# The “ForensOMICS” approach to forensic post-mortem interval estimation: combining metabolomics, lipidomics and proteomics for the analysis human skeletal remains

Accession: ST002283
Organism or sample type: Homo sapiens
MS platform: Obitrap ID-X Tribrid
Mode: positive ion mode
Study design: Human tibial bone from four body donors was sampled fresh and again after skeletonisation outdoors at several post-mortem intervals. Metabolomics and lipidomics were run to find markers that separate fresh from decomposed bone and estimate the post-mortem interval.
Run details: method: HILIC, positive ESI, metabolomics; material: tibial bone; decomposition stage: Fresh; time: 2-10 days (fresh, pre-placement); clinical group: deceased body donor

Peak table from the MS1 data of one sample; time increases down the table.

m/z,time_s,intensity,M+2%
550.4174,375,1.9e5,-
836.5864,375,1.9e5,-
607.4279,375,1.8e5,-
682.9972,375,1.6e5,-
467.3000,375,1.5e5,-
539.0479,375,1.4e5,-
389.2570,375,1.4e5,-
923.6350,375,1.4e5,-
489.3132,375,1.3e5,-
644.4072,375,1.3e5,-
254.1127,375,1.3e5,-
583.0732,375,1.3e5,-
920.6847,375,1.3e5,-
423.2742,375,1.2e5,-
371.2271,375,1.2e5,-
218.1322,375,1.1e5,-
842.5235,375,1.1e5,-
666.1290,375,1.0e5,-
776.4849,375,1.0e5,-
636.4442,375,9.3e4,-
887.6055,375,8.8e4,-
815.0751,375,8.3e4,-
828.5134,375,8.2e4,-
612.7579,375,8.1e4,-
284.2059,375,8.0e4,-
187.1547,375,7.1e4,-
393.2092,375,7.0e4,-
543.3386,375,7.0e4,-
741.4647,375,6.7e4,-
401.7629,375,6.6e4,-
697.4386,375,6.4e4,-
716.4356,375,6.3e4,-
789.6105,375,5.8e4,-
176.1024,375,5.6e4,-
385.3785,375,5.3e4,-
696.0097,375,5.3e4,-
464.9670,375,5.1e4,-
629.4687,375,5.1e4,-
518.3158,375,4.7e4,-
330.1649,375,4.6e4,-
415.2533,375,4.5e4,-
727.5242,375,4.5e4,-
548.3635,375,4.3e4,-
509.4584,375,4.0e4,-
607.4551,375,4.0e4,-
771.5513,375,3.9e4,-
173.4604,377,3.2e5,-
155.0534,377,2.5e5,-
646.4671,377,2.3e5,-
666.4202,377,1.3e5,-
445.2872,377,1.2e5,-
508.9930,377,1.1e5,-
612.4239,377,1.1e5,-
494.3177,377,8.5e4,-
258.1440,377,8.2e4,-
553.3529,377,6.9e4,-
204.1224,377,6.7e4,-
474.2896,377,6.1e4,-
578.7459,377,5.7e4,-
538.6778,377,5.4e4,-
924.6385,377,5.2e4,-
967.6622,377,4.2e4,-
196.1255,377,4.2e4,-
580.9291,377,4.1e4,-
115.0861,377,3.9e4,-
909.6199,379,4.4e4,-
243.1443,380,1.0e5,-
130.1616,380,6.3e4,-
125.0704,380,5.4e4,-
103.9551,380,4.0e4,-
333.2987,380,3.9e4,-
684.7626,380,4.0e4,-
552.3502,382,3.3e5,-
144.9816,382,2.9e5,-
137.0452,382,6.3e4,-
684.4282,382,5.6e4,-
130.1626,382,5.3e4,-
549.2650,383,9.6e4,-
129.1017,383,7.6e4,-
412.2183,383,6.7e4,-
739.5343,383,4.3e4,-
665.9190,384,3.4e5,-
522.9995,384,3.4e5,-
581.7008,384,3.2e5,-
599.3780,384,3.1e5,-
753.4692,384,3.1e5,-
775.9839,384,2.9e5,-
797.4952,384,2.9e5,-
731.9580,384,2.6e5,-
577.3649,384,2.4e5,-
478.9736,384,2.3e5,-
643.9057,384,2.3e5,-
555.3518,384,2.2e5,-
820.0099,384,2.1e5,-
173.4613,384,1.8e5,-
611.3859,384,1.7e5,-
684.5602,384,1.7e5,-
901.6232,384,1.6e5,-
842.0228,384,1.5e5,-
863.5341,384,1.5e5,-
